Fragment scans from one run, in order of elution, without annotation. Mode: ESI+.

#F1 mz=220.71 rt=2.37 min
119.9540 | 5; 134.0902 | 4; 137.0398 | 4; 148.1065 | 4; 150.1642 | 4; 159.0593 | 4; 159.9987 | 6; 161.1326 | 10; 162.0931 | 6; 163.1505 | 8; 164.0957 | 5; 174.0910 | 14; 175.0702 | 23; 176.0313 | 22; 177.0395 | 19; 178.0780 | 14; 179.0874 | 13; 183.9587 | 12; 185.0979 | 8; 187.9618 | 7; 189.1115 | 4; 191.0714 | 8; 192.0010 | 17; 192.9487 | 10; 202.0383 | 96; 203.0663 | 100; 204.0097 | 18; 212.0730 | 6

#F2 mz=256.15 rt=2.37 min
142.0071 | 21; 155.9959 | 4; 158.1230 | 3; 178.0111 | 7; 182.0299 | 5; 182.9613 | 3; 192.0207 | 3; 194.0816 | 8; 195.0495 | 12; 196.0616 | 22; 197.0022 | 11; 198.1789 | 5; 209.0130 | 4; 210.1213 | 20; 211.1017 | 6; 212.1239 | 18; 220.1295 | 10; 224.1759 | 3; 228.1527 | 4; 237.0900 | 17; 238.1390 | 100; 239.0273 | 22; 247.2192 | 8

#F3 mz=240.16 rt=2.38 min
83.8716 | 3; 142.0951 | 4; 148.0023 | 5; 161.9704 | 4; 168.0842 | 7; 170.1121 | 3; 178.0450 | 5; 180.0833 | 14; 180.9999 | 6; 181.9571 | 3; 194.1123 | 18; 195.0599 | 5; 196.0840 | 17; 198.1406 | 3; 204.0965 | 9; 208.0722 | 5; 210.1634 | 3; 212.0760 | 5; 222.0572 | 100; 222.9710 | 13

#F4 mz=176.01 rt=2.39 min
70.9628 | 3; 80.8853 | 5; 83.8712 | 8; 88.0718 | 5; 99.9318 | 4; 107.9744 | 3; 114.8720 | 6; 115.9571 | 17; 116.9315 | 3; 127.9668 | 4; 129.0026 | 8; 130.0567 | 21; 131.0449 | 3; 132.0744 | 6; 133.0025 | 17; 134.1148 | 16; 135.0654 | 4; 141.1434 | 3; 144.1157 | 10; 148.0851 | 49; 149.1497 | 4; 152.1011 | 4; 152.9863 | 7; 157.0717 | 45; 158.0165 | 100; 158.9155 | 14; 162.1918 | 6; 167.1306 | 28

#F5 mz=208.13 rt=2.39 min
108.1020 | 6; 122.1438 | 4; 123.9175 | 4; 134.0086 | 4; 136.1449 | 8; 137.9952 | 4; 145.9192 | 8; 147.9486 | 5; 149.0158 | 4; 149.9678 | 5; 152.0710 | 5; 162.0476 | 20; 163.0597 | 6; 164.0557 | 29; 166.0393 | 11; 166.9053 | 4; 171.9509 | 4; 178.9230 | 5; 180.1000 | 20; 185.0579 | 4; 190.0595 | 100; 191.0381 | 6; 193.1376 | 6; 199.1357 | 9

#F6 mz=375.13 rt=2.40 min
260.0674 | 3; 286.1324 | 4; 287.0958 | 3; 311.2075 | 6; 312.1200 | 4; 313.1278 | 8; 314.1363 | 5; 315.0844 | 9; 316.2083 | 5; 321.0866 | 5; 329.0768 | 11; 330.1949 | 11; 331.2090 | 20; 332.1187 | 9; 338.1165 | 4; 339.0302 | 15; 340.1433 | 4; 343.1090 | 4; 345.3127 | 7; 347.1919 | 5; 356.1304 | 24; 357.1297 | 100; 358.0424 | 38; 365.8445 | 7; 366.7574 | 4

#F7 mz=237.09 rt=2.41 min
146.0383 | 100; 175.0878 | 3; 177.0409 | 4; 191.0072 | 14; 192.0004 | 3; 193.0865 | 6; 209.0977 | 5; 219.0737 | 52; 220.0386 | 7

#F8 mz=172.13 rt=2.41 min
84.0128 | 5; 88.0109 | 4; 89.0115 | 8; 89.9328 | 6; 94.0259 | 4; 95.0355 | 4; 95.9372 | 30; 97.9892 | 10; 112.0259 | 20; 112.9522 | 14; 114.0144 | 100; 115.9826 | 8; 126.0188 | 18; 130.0095 | 15; 130.9711 | 7; 140.1000 | 4; 144.0191 | 9; 145.0944 | 5; 149.0622 | 5; 154.0173 | 62; 155.0391 | 22; 163.0360 | 3

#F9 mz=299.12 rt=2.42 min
166.0742 | 3; 210.2307 | 5; 212.0237 | 3; 221.9821 | 4; 223.1845 | 3; 224.1826 | 3; 226.1000 | 3; 235.0838 | 3; 236.0568 | 6; 237.1740 | 12; 238.1466 | 9; 239.1248 | 13; 240.1854 | 4; 252.1214 | 7; 253.0834 | 13; 254.1234 | 10; 255.1727 | 14; 256.0695 | 4; 262.1156 | 6; 263.0417 | 10; 270.1560 | 3; 271.2107 | 5; 280.2010 | 39; 281.0653 | 100; 282.1036 | 17

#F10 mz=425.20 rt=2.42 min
124.0049 | 8; 229.0463 | 98; 241.0375 | 4; 284.0772 | 4; 301.9441 | 3; 303.1463 | 4; 319.1412 | 44; 320.0961 | 14; 351.1727 | 3; 363.1506 | 8; 364.2628 | 5; 365.1565 | 6; 366.3224 | 4; 379.1339 | 11; 380.1455 | 10; 381.1262 | 17; 389.0695 | 11; 390.1205 | 6; 397.0657 | 5; 407.0739 | 100; 408.1556 | 33; 416.6825 | 4

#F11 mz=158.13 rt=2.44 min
59.9119 | 8; 98.0093 | 100; 98.8940 | 57; 101.9626 | 3; 115.9849 | 9; 116.8889 | 34; 140.0366 | 68; 140.9803 | 16

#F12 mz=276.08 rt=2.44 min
130.9274 | 4; 186.0141 | 6; 189.9528 | 3; 198.0909 | 4; 200.1284 | 4; 202.0355 | 10; 212.0243 | 8; 214.0748 | 7; 215.1675 | 4; 216.1306 | 59; 217.0052 | 7; 220.2780 | 3; 229.1010 | 5; 230.1756 | 22; 231.0780 | 10; 232.1284 | 18; 233.1914 | 4; 240.0830 | 13; 241.1678 | 5; 244.1106 | 6; 245.1065 | 5; 245.9776 | 3; 247.9947 | 9; 257.1103 | 23; 258.0810 | 100; 259.1927 | 21; 266.8069 | 11; 276.0782 | 34

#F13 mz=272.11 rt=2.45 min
169.0212 | 42; 181.0862 | 4; 212.0496 | 14; 212.9960 | 14; 226.0811 | 13; 227.0387 | 3; 228.0602 | 72; 229.1314 | 3; 230.0635 | 47; 236.1068 | 8; 253.0603 | 6; 254.1461 | 100; 255.0267 | 13

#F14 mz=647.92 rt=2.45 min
229.9983 | 4; 473.1758 | 4; 487.3730 | 5; 488.2665 | 6; 511.4628 | 4; 518.2091 | 4; 542.2714 | 6; 544.0015 | 5; 557.9930 | 6; 560.7155 | 5; 568.3412 | 6; 578.4554 | 4; 582.9418 | 5; 584.6456 | 7; 585.6909 | 11; 586.3229 | 13; 600.4836 | 10; 601.1213 | 5; 602.2238 | 4; 603.1804 | 27; 604.2816 | 22; 611.1419 | 14; 612.1284 | 26; 629.1094 | 94; 630.1146 | 100; 631.0355 | 20; 636.6509 | 5; 639.2018 | 6

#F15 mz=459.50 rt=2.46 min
344.0962 | 3; 360.3558 | 3; 371.0767 | 6; 385.1032 | 3; 396.1310 | 3; 397.0625 | 5; 398.1214 | 7; 399.2481 | 5; 400.1900 | 4; 413.1413 | 10; 414.0771 | 10; 415.2263 | 27; 416.3124 | 10; 418.4667 | 4; 423.1158 | 18; 424.1554 | 9; 431.3308 | 4; 432.2143 | 4; 441.1259 | 100; 442.1736 | 66; 443.0829 | 8; 450.0118 | 9

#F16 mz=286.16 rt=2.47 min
224.2773 | 3; 226.0840 | 100; 240.0163 | 10; 241.1545 | 4; 242.1082 | 7; 250.1421 | 7; 258.1413 | 4; 268.0451 | 62; 269.0979 | 11; 276.7929 | 4

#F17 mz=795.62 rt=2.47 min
259.0713 | 4; 392.0725 | 5; 398.2829 | 4; 437.2642 | 4; 470.1031 | 6; 489.3944 | 6; 499.2222 | 5; 505.9869 | 6; 510.1487 | 6; 510.7872 | 6; 558.9007 | 6; 562.4661 | 5; 590.7947 | 5; 661.3823 | 7; 663.5017 | 5; 707.3634 | 15; 712.8783 | 4; 716.1973 | 7; 729.8768 | 6; 733.2199 | 16; 735.0705 | 5; 750.9677 | 7; 751.4896 | 16; 759.1569 | 17; 763.1791 | 5; 773.2585 | 7; 777.1014 | 100; 778.1639 | 36

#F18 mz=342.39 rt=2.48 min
253.1120 | 4; 262.0857 | 4; 278.0545 | 4; 279.0793 | 4; 280.1870 | 6; 281.0868 | 4; 282.1192 | 9; 283.0881 | 7; 287.9824 | 3; 296.1662 | 13; 297.1177 | 9; 298.1859 | 15; 299.1230 | 8; 306.1034 | 15; 307.0525 | 7; 312.1702 | 4; 314.1678 | 5; 315.2206 | 3; 324.1413 | 100; 325.1078 | 45; 326.1294 | 4

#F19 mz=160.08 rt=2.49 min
97.8599 | 10; 98.8833 | 5; 99.9515 | 20; 101.0077 | 9; 102.1373 | 3; 113.9315 | 9; 118.1110 | 11; 118.8996 | 6; 125.1615 | 5; 128.0013 | 18; 132.1417 | 7; 133.1042 | 7; 137.0541 | 4; 141.9808 | 100; 143.0209 | 15; 151.1041 | 6

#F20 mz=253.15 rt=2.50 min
119.8846 | 6; 148.0724 | 4; 150.0449 | 4; 163.0250 | 3; 166.1494 | 5; 177.1795 | 4; 179.1159 | 3; 182.0673 | 4; 189.2360 | 6; 191.0848 | 7; 192.1589 | 5; 193.0315 | 9; 194.0574 | 6; 197.0673 | 5; 206.0876 | 3; 207.0832 | 19; 208.0360 | 8; 209.1448 | 10; 211.0971 | 4; 217.0603 | 6; 221.1704 | 4; 223.9013 | 4; 225.0889 | 8; 234.1961 | 14; 235.1259 | 100; 236.0686 | 22; 244.2636 | 5

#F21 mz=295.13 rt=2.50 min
233.0516 | 5; 234.2067 | 4; 235.0909 | 6; 236.1852 | 3; 248.1244 | 4; 249.1204 | 10; 250.0856 | 8; 251.1041 | 12; 259.0639 | 6; 265.1347 | 3; 267.0782 | 4; 276.2166 | 20; 277.0395 | 100; 278.0951 | 15

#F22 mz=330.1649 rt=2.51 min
242.1415 | 3; 268.1231 | 5; 269.0503 | 3; 270.0595 | 5; 271.1082 | 5; 284.1201 | 7; 286.1878 | 11; 294.0897 | 12; 312.0870 | 100; 313.1983 | 13; 320.9962 | 5

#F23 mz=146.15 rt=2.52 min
85.9655 | 100; 99.9159 | 7; 104.8819 | 3; 128.0673 | 81; 128.9354 | 4

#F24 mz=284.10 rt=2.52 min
151.9221 | 65; 210.1607 | 4; 220.0426 | 5; 221.0628 | 4; 222.0920 | 5; 223.0658 | 7; 224.0462 | 13; 237.1214 | 7; 238.0627 | 16; 239.0702 | 8; 240.1298 | 14; 242.0736 | 4; 247.1650 | 5; 248.1287 | 12; 249.0012 | 4; 252.1484 | 4; 256.0918 | 6; 265.1669 | 43; 266.0445 | 100; 267.1176 | 10

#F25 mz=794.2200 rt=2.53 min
342.2752 | 9; 354.1552 | 8; 379.0920 | 6; 407.0122 | 7; 483.5052 | 11; 510.7342 | 11; 517.7927 | 7; 535.8019 | 7; 604.2302 | 9; 610.8673 | 16; 650.9897 | 15; 659.9515 | 9; 697.5084 | 9; 698.8978 | 7; 714.3344 | 16; 727.7652 | 9; 733.9121 | 14; 750.2112 | 43; 751.1443 | 9; 754.6261 | 15; 757.5801 | 11; 758.1968 | 16; 765.8787 | 9; 766.5816 | 7; 775.2277 | 8; 776.1006 | 100; 777.2451 | 19; 785.4374 | 9

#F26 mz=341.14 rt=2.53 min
213.1015 | 14; 251.0795 | 5; 279.1595 | 5; 280.0524 | 4; 281.1418 | 6; 295.1499 | 14; 296.0688 | 6; 297.1440 | 14; 298.0853 | 3; 305.1662 | 11; 311.0287 | 4; 322.1540 | 6; 323.0932 | 100; 324.0663 | 20; 331.7566 | 4

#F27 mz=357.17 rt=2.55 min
155.9874 | 5; 198.1616 | 4; 212.0753 | 4; 222.0220 | 3; 223.1091 | 3; 224.0858 | 5; 225.1569 | 10; 239.1602 | 7; 241.9988 | 5; 254.0854 | 100; 255.0549 | 6; 261.1453 | 4; 268.0878 | 8; 286.1580 | 11; 293.1749 | 6; 295.1227 | 3; 298.1710 | 10; 311.0663 | 7; 312.0814 | 4; 313.1737 | 9; 321.2345 | 8; 338.1232 | 13; 339.0613 | 71; 340.0879 | 14; 342.1726 | 4; 347.8985 | 4

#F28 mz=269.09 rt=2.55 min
136.9933 | 13; 152.1369 | 3; 179.1466 | 3; 182.1190 | 3; 183.1233 | 5; 194.0711 | 3; 205.1516 | 4; 207.0399 | 8; 208.0409 | 7; 209.1366 | 9; 209.9991 | 6; 222.0039 | 3; 223.0242 | 14; 224.0567 | 7; 225.0455 | 19; 226.9527 | 3; 232.0982 | 4; 233.1828 | 12; 241.0148 | 9; 250.0776 | 18; 251.1030 | 100; 252.1130 | 20; 260.2076 | 3

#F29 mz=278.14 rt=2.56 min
162.1550 | 4; 178.1779 | 3; 190.1836 | 6; 191.1247 | 3; 192.1824 | 10; 204.0209 | 5; 205.0093 | 3; 206.1765 | 4; 214.1322 | 6; 216.0284 | 10; 217.1329 | 4; 218.0706 | 13; 218.9971 | 6; 230.0969 | 6; 232.0870 | 27; 232.9444 | 11; 234.1170 | 20; 235.0578 | 5; 235.9760 | 5; 242.0767 | 12; 243.0322 | 4; 248.1383 | 5; 250.1527 | 8; 260.1039 | 100; 261.0506 | 19; 269.1323 | 3

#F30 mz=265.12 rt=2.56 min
161.1310 | 4; 167.0159 | 5; 187.0195 | 3; 190.0285 | 5; 191.0536 | 9; 192.1643 | 4; 203.1970 | 9; 204.1561 | 3; 205.0472 | 5; 206.0071 | 6; 219.1356 | 19; 220.0446 | 10; 221.1111 | 19; 223.0666 | 4; 229.1206 | 8; 235.1972 | 4; 237.1142 | 12; 247.0879 | 100; 248.0119 | 24; 255.8950 | 3

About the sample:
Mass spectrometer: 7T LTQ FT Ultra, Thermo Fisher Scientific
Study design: Dissolved organic matter in reef seawater was profiled to test how sponge metabolism changes its composition. Seawater entering (inhalant) and exiting (exhalent) two Caribbean sponge species was compared with off reef seawater.
Run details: method: reverse phase LC, positive ESI, FT-ICR; run type: pooled QC
Data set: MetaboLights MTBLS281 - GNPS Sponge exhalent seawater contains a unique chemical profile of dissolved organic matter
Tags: Coral reef sea water
